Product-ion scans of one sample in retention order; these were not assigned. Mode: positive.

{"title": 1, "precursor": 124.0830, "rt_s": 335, "x": [81.9569, 101.8581, 105.0703, 107.0581, 122.1234], "rel": [56.8, 80.3, 52.9, 37.2, 100.0]}

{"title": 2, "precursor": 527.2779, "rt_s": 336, "x": [81.0722, 89.0483, 141.1686, 142.9397, 158.0680, 191.0862, 272.1131, 331.3824, 339.2921, 341.3058, 342.3062, 353.2193, 355.6502, 369.9637, 397.0842, 409.9736, 413.3763, 437.1851, 489.6940, 511.3911, 524.3625, 527.2838], "rel": [7.8, 7.8, 10.7, 100.0, 8.0, 11.3, 8.0, 7.8, 15.0, 22.5, 17.4, 7.8, 8.0, 7.8, 8.3, 10.5, 8.9, 7.5, 12.1, 12.6, 7.5, 26.5]}

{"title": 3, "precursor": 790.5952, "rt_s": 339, "x": [117.0920, 167.0144, 167.9800, 168.0378, 176.1419, 184.0201, 184.0732, 211.0036, 330.8997, 341.9252, 362.8535, 423.0168, 504.1811, 521.2589, 522.1616, 591.8276, 627.2880, 644.0149, 765.1130, 788.3826, 788.6306, 790.5994], "rel": [67.8, 21.7, 27.8, 40.9, 25.2, 27.8, 32.2, 20.9, 23.5, 33.0, 24.4, 24.4, 21.7, 29.6, 27.0, 23.5, 22.6, 40.0, 24.4, 33.9, 24.4, 100.0]}

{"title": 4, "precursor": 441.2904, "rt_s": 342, "x": [85.1038, 133.1018, 192.0505, 201.9527, 216.0658, 217.1920, 225.2220, 266.1326, 268.2642, 273.1603, 299.2126, 299.2620, 300.2607, 301.2003, 355.2723, 379.2295, 380.2341, 397.1048, 417.9407, 422.2698, 423.2822, 433.7093], "rel": [4.9, 3.9, 3.9, 6.1, 4.1, 5.6, 6.4, 5.5, 16.9, 5.3, 4.7, 100.0, 23.8, 4.1, 5.0, 14.3, 4.2, 4.7, 7.2, 28.7, 8.6, 5.5]}

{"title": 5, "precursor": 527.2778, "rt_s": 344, "x": [121.0989, 133.0831, 142.9393, 144.9452, 171.1055, 184.0823, 213.0729, 260.0558, 315.1907, 340.6941, 341.3009, 342.3095, 407.1737, 421.2755, 423.2185, 431.2695, 454.3760, 464.2008, 508.3030, 524.4408, 525.2987, 527.2778], "rel": [7.1, 7.3, 100.0, 6.6, 6.1, 6.3, 6.3, 10.4, 6.8, 9.1, 32.4, 9.4, 6.3, 7.3, 6.8, 8.6, 8.6, 9.4, 12.9, 7.3, 13.4, 28.9]}

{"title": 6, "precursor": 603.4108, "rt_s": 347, "x": [89.0600, 155.0113, 217.1330, 221.1374, 223.0120, 231.9787, 282.0463, 283.1577, 313.2122, 325.0447, 341.3098, 419.2343, 457.6814, 518.2863, 539.2709, 557.2864, 558.2892, 565.3555, 566.9294, 600.3425, 601.2311, 603.4116], "rel": [9.6, 11.9, 8.2, 8.2, 8.5, 9.2, 8.9, 11.6, 9.2, 8.5, 26.6, 8.5, 8.2, 9.2, 10.9, 11.3, 8.5, 9.2, 9.6, 8.2, 16.4, 100.0]}

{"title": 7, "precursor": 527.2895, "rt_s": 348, "x": [88.0403, 142.9392, 144.9331, 160.9479, 177.1207, 201.1693, 250.2163, 276.9833, 307.2025, 312.0420, 333.8505, 341.3120, 353.3224, 354.3089, 377.2285, 386.1196, 421.1130, 421.2605, 453.1979, 470.4214, 525.2982, 527.2892], "rel": [5.5, 100.0, 12.2, 14.3, 12.4, 4.8, 4.8, 7.9, 5.0, 6.4, 7.0, 15.3, 5.0, 5.8, 5.0, 6.2, 4.8, 8.8, 5.2, 5.8, 8.1, 10.8]}

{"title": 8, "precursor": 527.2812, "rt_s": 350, "x": [116.0711, 142.9377, 155.0088, 160.9498, 179.1433, 260.0555, 265.2545, 284.9489, 320.1558, 337.1141, 341.3072, 342.3247, 354.2847, 355.2314, 355.3171, 371.2303, 411.1648, 421.2715, 434.7544, 449.4809, 489.3565, 527.2822], "rel": [5.9, 100.0, 5.9, 7.0, 6.4, 7.9, 5.9, 5.7, 6.8, 13.7, 19.8, 8.4, 6.4, 7.7, 7.3, 7.5, 6.6, 11.9, 6.4, 7.3, 5.9, 7.9]}

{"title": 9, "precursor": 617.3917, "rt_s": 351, "x": [243.9434, 245.9421, 246.9208, 247.9324, 267.9407, 269.9387, 277.0912, 289.9475, 290.9289, 331.9535, 349.9679, 351.9555, 393.9757, 411.9825, 413.9805, 455.9865, 475.9939, 477.9937, 525.3508, 540.0028, 558.0247, 617.3917], "rel": [17.0, 16.5, 19.7, 23.1, 14.1, 16.2, 16.0, 30.9, 11.5, 19.8, 10.4, 10.4, 23.0, 15.4, 18.1, 21.3, 22.2, 15.8, 11.2, 51.3, 16.2, 100.0]}

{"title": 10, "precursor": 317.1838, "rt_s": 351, "x": [81.0637, 105.0280, 126.0294, 136.0061, 138.0343, 145.0981, 147.0342, 147.0635, 149.0597, 151.0924, 156.0391, 163.1139, 168.1134, 172.9546, 184.0522, 195.0849, 256.1294, 263.0233, 273.7142, 280.1606, 315.1594, 317.1823], "rel": [5.7, 8.3, 6.5, 5.7, 9.7, 6.2, 13.2, 6.5, 100.0, 7.3, 8.0, 5.0, 5.7, 5.2, 53.8, 5.2, 6.0, 6.0, 7.8, 19.0, 5.7, 6.2]}

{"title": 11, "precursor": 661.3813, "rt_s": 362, "x": [80.0532, 87.0438, 185.0547, 199.1213, 255.9990, 299.0636, 303.9565, 317.0629, 355.6774, 390.9101, 416.9213, 437.1552, 440.7078, 498.2033, 522.9263, 523.4589, 523.7086, 543.7757, 550.3812, 597.2420, 619.4124, 661.3792], "rel": [5.0, 4.4, 3.1, 5.0, 3.7, 5.1, 5.0, 6.1, 3.7, 3.9, 4.7, 3.1, 3.4, 3.6, 4.4, 3.7, 3.7, 4.4, 3.4, 4.5, 3.4, 100.0]}

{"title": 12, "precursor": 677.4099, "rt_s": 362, "x": [103.0524, 140.0451, 192.0402, 209.0983, 228.1334, 237.0016, 242.2851, 290.8906, 337.1046, 338.1140, 365.1384, 367.1738, 414.4825, 431.8114, 445.1464, 468.2042, 521.5010, 538.5328, 538.5827, 631.4059, 633.0352, 677.4109], "rel": [6.7, 7.0, 8.7, 6.0, 6.7, 5.5, 5.7, 8.0, 11.7, 12.4, 8.2, 5.7, 8.5, 6.2, 6.2, 6.2, 9.0, 11.7, 8.0, 11.4, 7.2, 100.0]}

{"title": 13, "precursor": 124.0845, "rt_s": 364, "x": [83.0586, 107.0631, 108.9116, 124.0870], "rel": [4.2, 4.3, 2.2, 100.0]}

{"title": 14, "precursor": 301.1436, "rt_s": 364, "x": [120.0802, 125.1349, 154.1302, 155.1169, 172.0901, 175.0878, 199.0319, 242.2909, 248.2501, 251.8699, 254.2802, 261.1258, 265.0340, 270.2676, 277.0949, 282.2830, 283.2734, 289.6968, 296.0128, 299.1226, 299.2054, 301.1423], "rel": [8.1, 5.5, 6.2, 8.6, 5.5, 6.0, 5.2, 6.0, 4.7, 4.7, 5.5, 7.0, 5.2, 4.4, 7.0, 17.1, 8.1, 5.5, 6.2, 7.5, 6.0, 100.0]}

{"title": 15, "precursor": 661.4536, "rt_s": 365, "x": [101.0639, 128.0702, 137.0544, 146.9956, 171.0597, 192.9949, 285.9890, 310.1260, 376.1237, 436.2850, 478.9524, 523.4789, 573.8422, 587.8740, 600.9074, 608.2295, 615.0291, 619.4113, 627.4167, 654.4105, 658.4941, 661.4532], "rel": [11.5, 10.5, 11.1, 7.9, 7.9, 8.2, 10.5, 10.2, 10.8, 9.5, 9.2, 11.8, 12.5, 9.8, 8.2, 8.5, 8.2, 8.9, 9.2, 11.1, 9.5, 100.0]}

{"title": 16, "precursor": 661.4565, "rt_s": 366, "x": [157.1265, 162.9988, 197.0786, 229.1548, 266.1938, 298.1379, 374.2085, 389.1455, 421.1564, 437.2074, 455.3037, 476.2550, 489.2011, 561.5595, 564.7600, 581.7179, 600.0563, 604.8546, 641.4321, 653.7478, 659.4413, 661.4501], "rel": [8.8, 7.2, 6.8, 21.8, 6.8, 9.8, 6.8, 8.5, 9.1, 8.8, 8.5, 13.0, 7.5, 7.8, 7.8, 7.8, 9.8, 9.8, 10.4, 11.4, 10.7, 100.0]}

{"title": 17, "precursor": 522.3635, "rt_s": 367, "x": [104.1070, 167.9802, 184.0737, 185.0878, 186.0156, 216.9206, 242.2936, 243.2862, 301.1596, 301.9188, 341.3094, 349.3293, 381.0360, 400.2196, 423.3035, 442.2115, 460.2534, 504.3307, 508.3630, 519.3260, 520.3453, 522.3571], "rel": [10.1, 5.1, 100.0, 4.8, 6.5, 5.1, 5.7, 4.8, 5.0, 4.6, 19.0, 4.8, 6.7, 4.6, 5.1, 4.8, 9.0, 7.0, 5.7, 14.1, 9.3, 19.8]}

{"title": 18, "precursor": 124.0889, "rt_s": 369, "x": [84.0429, 90.1250, 107.0627, 124.0854], "rel": [4.8, 6.3, 5.9, 100.0]}

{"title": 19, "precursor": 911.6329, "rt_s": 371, "x": [136.9210, 184.0734, 194.0916, 203.8154, 231.0150, 259.1252, 313.2721, 337.1066, 339.1896, 361.0022, 372.9243, 426.0163, 427.3371, 459.2633, 481.2274, 496.3474, 586.3278, 634.3027, 836.5358, 908.5889, 908.7123, 911.6321], "rel": [5.9, 5.3, 4.9, 6.5, 6.1, 5.7, 7.3, 4.7, 6.5, 6.1, 4.9, 4.9, 5.5, 4.7, 6.1, 5.7, 4.7, 5.3, 4.9, 6.5, 5.1, 100.0]}

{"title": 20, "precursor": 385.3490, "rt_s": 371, "x": [109.0989, 121.1048, 133.1010, 135.1187, 145.1056, 147.1214, 163.1484, 175.1499, 177.1322, 189.1661, 191.1713, 215.1778, 241.1945, 253.1903, 254.1987, 255.2103, 311.2696, 367.3361, 368.3405, 369.3303, 383.1932, 385.3519], "rel": [11.3, 10.4, 9.9, 13.8, 13.8, 24.0, 13.0, 12.4, 10.7, 12.1, 9.9, 12.1, 18.4, 12.4, 11.9, 39.6, 12.1, 100.0, 49.4, 10.7, 12.1, 65.5]}

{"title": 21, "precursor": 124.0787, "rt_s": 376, "x": [83.0609, 84.0456], "rel": [100.0, 67.1]}

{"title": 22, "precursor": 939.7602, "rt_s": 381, "x": [321.2114, 322.2137, 339.2231, 340.2270, 345.2398, 346.2430, 357.2339, 358.2368, 359.2390, 375.2446, 376.2493, 639.4914, 640.4941, 641.4980, 642.5044, 643.4857, 645.5070], "rel": [7.2, 1.2, 36.4, 6.6, 24.1, 1.7, 40.6, 9.1, 1.2, 17.8, 3.8, 100.0, 35.5, 6.5, 1.4, 1.0, 3.1]}

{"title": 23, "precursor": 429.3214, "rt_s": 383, "x": [95.0144, 149.0952, 165.1002, 204.0330, 210.0955, 243.1831, 261.1377, 269.1488, 290.1668, 308.2013, 309.1637, 311.0672, 315.1988, 323.2446, 339.2193, 340.1083, 345.2438, 353.2073, 355.1961, 357.2262, 427.3999, 429.3201], "rel": [8.6, 6.7, 10.2, 6.0, 7.0, 8.6, 9.2, 7.0, 6.7, 7.9, 6.0, 6.7, 9.2, 6.7, 10.8, 6.3, 8.3, 6.7, 6.7, 9.8, 11.7, 100.0]}

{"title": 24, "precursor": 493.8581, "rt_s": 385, "x": [80.9445, 98.9836, 104.1035, 116.0693, 117.0908, 165.0953, 175.1341, 184.0743, 185.0841, 190.1333, 203.1823, 235.1343, 240.1315, 274.9291, 291.2235, 353.3038, 367.0926, 370.6971, 398.1815, 415.0196, 430.9797, 447.2647], "rel": [13.8, 12.8, 30.2, 19.5, 14.9, 12.8, 14.4, 100.0, 14.4, 11.8, 13.8, 16.4, 11.8, 11.3, 11.3, 41.5, 11.3, 17.4, 12.8, 11.8, 12.3, 11.3]}

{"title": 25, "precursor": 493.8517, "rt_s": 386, "x": [86.1000, 91.0086, 104.1050, 168.0102, 184.0434, 184.0753, 210.0625, 219.0704, 221.0817, 230.0511, 251.0544, 258.1032, 294.2053, 332.7342, 338.2070, 345.2399, 353.3186, 355.2115, 408.9966, 475.3689, 478.3318, 490.3223], "rel": [17.2, 11.2, 24.2, 14.9, 15.8, 100.0, 11.2, 14.9, 11.2, 10.7, 17.2, 11.6, 11.6, 11.6, 15.3, 21.4, 11.2, 12.6, 11.6, 11.2, 14.0, 14.9]}

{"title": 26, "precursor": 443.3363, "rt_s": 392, "x": [95.0832, 109.1007, 119.0864, 125.0930, 147.1166, 165.0948, 180.9894, 199.1597, 207.1736, 217.1809, 273.9554, 281.2884, 281.9854, 296.0577, 319.6864, 341.8268, 393.0122, 423.3598, 426.1969, 441.3762, 441.4140, 443.3350], "rel": [9.6, 6.9, 4.7, 4.6, 6.1, 20.6, 4.4, 5.9, 4.7, 4.9, 4.7, 4.9, 4.6, 4.7, 4.9, 4.9, 5.6, 5.1, 4.9, 6.9, 4.4, 100.0]}

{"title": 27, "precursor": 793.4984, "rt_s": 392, "x": [87.0429, 89.0562, 177.1142, 183.1023, 184.0751, 185.8460, 209.0773, 210.0935, 213.0539, 482.2417, 508.8612, 536.1965, 619.2503, 641.8834, 656.0847, 747.4536, 747.4922, 748.4858, 749.9466, 789.5251, 790.5862, 793.4955], "rel": [6.7, 5.8, 6.2, 6.0, 10.2, 6.5, 6.0, 6.2, 8.2, 6.5, 6.2, 6.2, 7.8, 6.5, 6.0, 7.1, 7.3, 11.4, 6.7, 6.2, 7.3, 100.0]}

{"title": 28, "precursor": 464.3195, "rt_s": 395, "x": [89.0600, 97.1030, 124.9976, 155.0107, 159.0290, 165.0894, 168.0384, 228.1282, 283.1893, 292.2989, 293.3085, 310.3193, 318.1520, 329.2344, 353.3712, 362.9366, 390.2687, 398.8803, 419.2633, 446.2676, 450.2954, 464.3126], "rel": [17.1, 10.0, 10.0, 9.4, 9.7, 15.9, 12.1, 8.0, 13.9, 44.8, 8.6, 15.6, 9.1, 8.0, 14.2, 8.9, 9.4, 9.4, 11.2, 9.1, 8.9, 100.0]}

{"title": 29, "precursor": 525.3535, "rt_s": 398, "x": [89.0600, 95.0856, 104.0862, 112.9931, 117.0908, 124.0769, 125.1351, 133.0865, 141.9760, 168.0199, 184.0763, 233.1732, 341.3087, 343.1625, 378.2785, 479.2746, 508.2942, 509.4050, 510.3622, 522.3587, 523.3817, 525.3481], "rel": [8.4, 7.0, 8.4, 8.9, 19.6, 7.5, 8.9, 10.9, 7.8, 7.5, 52.5, 22.1, 21.2, 7.5, 10.6, 9.5, 11.2, 9.8, 9.5, 22.9, 8.7, 100.0]}

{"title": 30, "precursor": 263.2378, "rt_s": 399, "x": [81.0695, 82.0724, 91.0547, 95.0912, 99.0811, 110.1042, 119.0889, 121.1013, 138.1421, 149.1307, 151.1514, 152.1522, 163.1533, 179.1352, 206.1989, 207.0951, 209.0797, 220.2191, 245.1046, 245.2304, 246.2252, 263.2407], "rel": [26.2, 8.3, 7.1, 15.4, 16.1, 8.0, 9.6, 14.8, 6.5, 6.5, 6.5, 6.8, 12.7, 6.5, 7.1, 8.6, 9.3, 9.9, 8.3, 16.1, 11.1, 100.0]}

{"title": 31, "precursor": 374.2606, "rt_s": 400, "x": [81.0678, 84.0830, 95.0855, 97.1013, 109.1021, 112.0291, 123.1179, 131.0009, 150.0209, 161.1361, 179.1793, 218.9984, 243.1437, 245.2279, 263.2387, 264.2168, 264.2418, 337.2067, 337.2859, 339.2989, 355.2299, 374.2600], "rel": [12.2, 10.0, 24.3, 10.3, 14.1, 10.5, 14.1, 15.4, 11.4, 10.3, 11.1, 9.2, 30.5, 34.3, 53.0, 10.5, 15.9, 34.3, 18.4, 9.5, 10.8, 100.0]}

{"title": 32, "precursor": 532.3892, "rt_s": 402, "x": [95.0832, 127.0564, 164.0077, 190.9672, 231.0733, 279.2356, 312.8127, 329.2237, 348.3193, 355.2909, 365.2839, 374.2548, 387.2668, 389.4761, 395.1472, 420.3614, 445.2111, 473.2574, 488.5073, 504.2797, 530.3925, 532.3941], "rel": [14.2, 18.9, 10.0, 10.0, 16.8, 11.6, 12.1, 12.6, 17.4, 11.1, 13.2, 15.8, 16.3, 14.2, 11.6, 15.3, 17.4, 12.1, 12.6, 14.2, 12.1, 100.0]}

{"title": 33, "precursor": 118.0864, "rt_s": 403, "x": [99.5133, 118.0866], "rel": [5.4, 100.0]}

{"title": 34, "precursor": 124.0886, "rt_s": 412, "x": [83.0573, 107.0572, 124.0869], "rel": [0.9, 1.1, 100.0]}

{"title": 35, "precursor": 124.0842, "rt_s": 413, "x": [83.0588, 84.0631, 118.9417, 124.0869], "rel": [2.0, 2.3, 1.4, 100.0]}

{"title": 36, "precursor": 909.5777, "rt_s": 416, "x": [80.9452, 87.0428, 170.0276, 194.1993, 203.1264, 268.9995, 277.0809, 309.1336, 342.2369, 492.9081, 555.1013, 585.2466, 588.3670, 625.3244, 747.4897, 783.0917, 784.7952, 863.4372, 863.5700, 865.2531, 905.6121, 909.5800], "rel": [4.5, 20.4, 4.9, 5.4, 6.0, 5.6, 5.8, 4.5, 4.5, 6.0, 4.7, 5.6, 5.4, 4.5, 4.9, 5.4, 4.7, 4.7, 10.9, 5.6, 4.7, 100.0]}

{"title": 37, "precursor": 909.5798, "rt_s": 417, "x": [87.0403, 117.0924, 175.1197, 175.1588, 192.0393, 226.1232, 397.1923, 419.8191, 689.6403, 728.7599, 780.2506, 781.0280, 805.4217, 812.2250, 813.2134, 845.9274, 863.5747, 864.6381, 865.5764, 905.6321, 906.6660, 909.5756], "rel": [10.2, 5.1, 5.5, 5.3, 6.4, 5.3, 6.0, 6.8, 9.1, 5.1, 6.4, 6.6, 5.5, 5.5, 5.7, 6.2, 27.8, 6.4, 8.2, 18.5, 6.8, 100.0]}

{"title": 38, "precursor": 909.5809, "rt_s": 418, "x": [81.0713, 88.0520, 140.0715, 173.0889, 198.9433, 317.1762, 337.1178, 357.1414, 418.9908, 422.9600, 482.1226, 489.2453, 502.2491, 569.4126, 602.7829, 772.9307, 805.5209, 863.5831, 864.6005, 905.6286, 906.6472, 909.5845], "rel": [7.4, 5.4, 5.3, 7.0, 4.6, 4.9, 6.7, 4.9, 6.3, 4.9, 5.1, 4.2, 4.4, 4.7, 5.1, 5.1, 5.4, 8.9, 5.6, 9.1, 7.7, 100.0]}

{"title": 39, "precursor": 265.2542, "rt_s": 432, "x": [82.0758, 83.0853, 87.0426, 95.0806, 97.0983, 107.0829, 109.1037, 111.0807, 111.1192, 121.1036, 135.1177, 136.1251, 149.1143, 163.1521, 164.9810, 165.1683, 177.1696, 191.1832, 247.2152, 247.2451, 263.2407, 265.2566], "rel": [4.6, 3.7, 3.2, 14.3, 4.2, 3.2, 2.8, 5.1, 3.9, 16.6, 6.0, 6.2, 3.4, 3.2, 3.2, 10.1, 5.0, 4.8, 3.2, 24.4, 3.0, 100.0]}

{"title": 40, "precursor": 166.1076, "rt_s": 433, "x": [83.0597, 84.9588, 107.0578, 120.0786, 121.0990, 124.0865, 125.0717, 126.1405, 148.0946, 149.0945], "rel": [7.1, 6.8, 5.7, 5.5, 5.5, 100.0, 12.0, 5.7, 9.7, 8.6]}

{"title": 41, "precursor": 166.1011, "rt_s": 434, "x": [81.0416, 82.0259, 87.0422, 107.0622, 124.0871, 125.0865, 148.0904, 149.0880, 150.0658, 162.0074, 166.0983], "rel": [3.9, 2.3, 5.3, 2.9, 47.1, 8.9, 2.1, 3.1, 3.6, 3.6, 100.0]}

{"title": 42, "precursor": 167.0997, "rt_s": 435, "x": [84.9562, 85.0390, 124.0868, 124.9647, 125.0899, 125.9869, 126.0671, 147.9566, 148.0694, 150.0905, 150.9720, 151.0080, 167.0967], "rel": [5.4, 5.7, 100.0, 6.1, 5.4, 7.4, 8.4, 5.4, 6.4, 5.4, 3.9, 5.2, 22.6]}

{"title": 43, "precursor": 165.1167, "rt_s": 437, "x": [81.0438, 82.0237, 96.0793, 107.0595, 124.0880, 125.0732, 147.0916, 148.0830, 165.1140], "rel": [7.6, 13.1, 6.5, 16.7, 100.0, 16.0, 10.2, 14.9, 20.0]}

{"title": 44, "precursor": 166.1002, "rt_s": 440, "x": [82.0270, 83.0609, 121.0781, 123.0913, 124.0869, 125.0691, 125.9819, 147.1174, 166.0996], "rel": [5.1, 10.4, 3.4, 5.3, 59.7, 9.2, 4.1, 4.9, 100.0]}

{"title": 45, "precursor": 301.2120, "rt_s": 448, "x": [82.0745, 85.0992, 97.0665, 97.1107, 110.0964, 113.0637, 121.0634, 150.1090, 163.1519, 201.0530, 240.2386, 257.2550, 258.2509, 259.2535, 260.1437, 276.2596, 283.1711, 284.2965, 285.1359, 299.1218, 299.3170, 301.2146], "rel": [5.3, 6.9, 4.8, 7.8, 4.4, 7.2, 6.9, 4.8, 4.6, 4.2, 4.8, 14.5, 16.6, 5.9, 6.1, 8.8, 6.1, 6.3, 4.8, 6.1, 4.8, 100.0]}

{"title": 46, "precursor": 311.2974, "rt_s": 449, "x": [81.0716, 93.0705, 95.0872, 97.1026, 107.0834, 108.0824, 111.1153, 121.1046, 123.1180, 125.0985, 135.1185, 139.1492, 149.1357, 177.1629, 191.1803, 209.1937, 247.2441, 265.2136, 265.2524, 270.2808, 271.2805, 311.2988], "rel": [18.6, 23.8, 20.1, 16.2, 17.1, 12.5, 21.9, 27.4, 32.0, 19.5, 52.4, 12.8, 18.9, 17.7, 15.6, 18.0, 68.6, 11.3, 43.6, 100.0, 12.5, 66.5]}

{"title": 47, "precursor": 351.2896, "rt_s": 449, "x": [90.9737, 95.0682, 119.0537, 122.0592, 141.1629, 159.0762, 174.9875, 190.1087, 193.1208, 226.9527, 233.0313, 255.0407, 291.1609, 300.9835, 310.1389, 332.2913, 351.2901], "rel": [4.6, 7.7, 5.4, 14.9, 6.3, 6.6, 5.4, 4.9, 4.9, 5.4, 4.9, 4.6, 7.7, 5.7, 9.5, 4.9, 100.0]}

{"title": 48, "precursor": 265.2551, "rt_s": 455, "x": [79.0520, 81.0710, 83.0878, 93.0673, 95.0878, 97.0631, 97.1011, 107.0873, 109.1026, 121.0985, 123.1171, 125.1280, 136.1201, 151.1429, 162.0935, 166.1209, 183.0797, 195.1633, 225.1052, 247.2066, 247.2443, 265.2565], "rel": [5.1, 8.3, 15.2, 4.5, 8.1, 4.9, 10.4, 8.3, 5.9, 6.7, 5.1, 9.3, 5.9, 5.3, 7.1, 5.7, 4.3, 4.7, 6.5, 5.9, 19.9, 100.0]}

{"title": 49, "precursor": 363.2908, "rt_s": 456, "x": [80.9464, 83.0282, 104.0077, 145.8758, 148.0156, 151.0962, 151.1465, 165.0805, 206.1126, 217.1566, 226.9511, 234.0839, 254.1436, 303.7348, 305.0990, 321.1859, 339.2544, 361.1378, 361.2503, 361.3527, 361.4108, 363.2878], "rel": [5.2, 2.8, 3.6, 2.6, 2.9, 2.1, 3.3, 3.6, 2.1, 2.6, 2.9, 2.1, 2.8, 2.1, 2.1, 1.8, 3.0, 2.5, 3.1, 2.1, 2.8, 100.0]}

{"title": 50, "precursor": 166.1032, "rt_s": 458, "x": [107.0593, 108.0820, 120.0568, 124.0887, 125.0730, 125.0913, 126.0885, 148.0800, 149.0739, 150.0295], "rel": [8.7, 5.1, 5.5, 100.0, 3.6, 5.6, 5.3, 4.7, 3.4, 5.1]}

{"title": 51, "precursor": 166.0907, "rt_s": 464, "x": [80.9467, 83.0628, 97.0782, 107.0653, 123.0924, 124.0882, 125.0878, 133.9740, 141.9814, 148.0826, 149.0721, 149.0921, 150.0571], "rel": [3.9, 5.9, 5.9, 6.2, 13.1, 100.0, 17.7, 7.1, 3.9, 4.7, 9.9, 6.2, 7.4]}

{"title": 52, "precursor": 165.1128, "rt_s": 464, "x": [81.0408, 83.0604, 107.0611, 123.0906, 124.0859, 148.0864], "rel": [12.4, 11.9, 13.7, 23.0, 100.0, 19.5]}

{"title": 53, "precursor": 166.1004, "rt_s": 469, "x": [84.0375, 107.0057, 108.0651, 109.1013, 120.9586, 124.0880, 125.0725, 125.1068, 126.0185, 138.1094, 142.9642, 143.0619, 148.0937, 149.0893, 150.0667, 166.0989], "rel": [5.0, 3.2, 5.7, 3.0, 3.2, 78.2, 7.4, 2.9, 4.5, 3.8, 4.2, 4.4, 3.5, 4.8, 5.7, 100.0]}

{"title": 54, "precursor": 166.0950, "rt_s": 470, "x": [80.9501, 98.0623, 108.0430, 120.0572, 124.0574, 124.0882, 125.0741, 148.0905, 166.0975], "rel": [3.6, 4.0, 3.3, 2.9, 3.4, 73.9, 6.0, 18.1, 100.0]}

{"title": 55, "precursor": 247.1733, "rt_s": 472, "x": [118.0866, 121.1025, 124.0875, 148.0906, 164.1021, 165.1190, 182.8893, 189.1181, 206.1039, 230.1440, 247.1734], "rel": [9.1, 4.9, 100.0, 10.6, 8.2, 8.8, 4.9, 11.5, 8.8, 10.6, 6.1]}

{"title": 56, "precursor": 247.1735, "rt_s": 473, "x": [88.0732, 104.0078, 124.0879, 189.9819, 192.1172, 206.1214, 212.1341, 229.2031], "rel": [6.0, 10.0, 100.0, 6.0, 9.0, 7.0, 14.7, 7.7]}

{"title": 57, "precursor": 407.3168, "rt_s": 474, "x": [90.9762, 125.0623, 135.0092, 150.0691, 151.1446, 155.0089, 211.0466, 219.1752, 283.9488, 285.1406, 293.1382, 305.1965, 306.2437, 313.2894, 341.1865, 360.3257, 366.2801, 369.3179, 392.3714, 405.1167, 405.1728, 407.3192], "rel": [3.7, 6.3, 3.2, 2.5, 1.8, 3.1, 2.3, 4.0, 2.6, 2.9, 1.9, 3.6, 2.7, 3.1, 2.8, 2.1, 3.5, 2.3, 2.0, 2.2, 10.3, 100.0]}

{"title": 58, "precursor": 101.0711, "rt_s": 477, "x": [83.0861, 101.0711], "rel": [5.0, 100.0]}

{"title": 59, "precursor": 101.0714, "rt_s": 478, "x": [98.0098, 101.0720], "rel": [8.6, 100.0]}

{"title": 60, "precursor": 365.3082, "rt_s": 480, "x": [82.9436, 90.9777, 132.9902, 151.0083, 158.9655, 168.1097, 176.9902, 180.8895, 184.8886, 191.1229, 230.9865, 263.2001, 264.2657, 275.1908, 317.3088, 337.3447, 347.1917, 363.2465, 365.3065], "rel": [31.6, 30.4, 10.5, 15.8, 19.9, 29.2, 16.4, 11.1, 27.5, 17.5, 9.4, 9.9, 12.3, 11.7, 15.8, 16.4, 13.5, 11.7, 100.0]}

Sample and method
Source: Homo sapiens
Mass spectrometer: impact
Run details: method: C18 reverse phase, ESI positive, Maxis Impact HD; clinical group: healthy; material: feces; extract: ethanol-water (9:1); time: day 6
Title: Malawi Legume Study
Keywords: Stool, metabolomics
Accession: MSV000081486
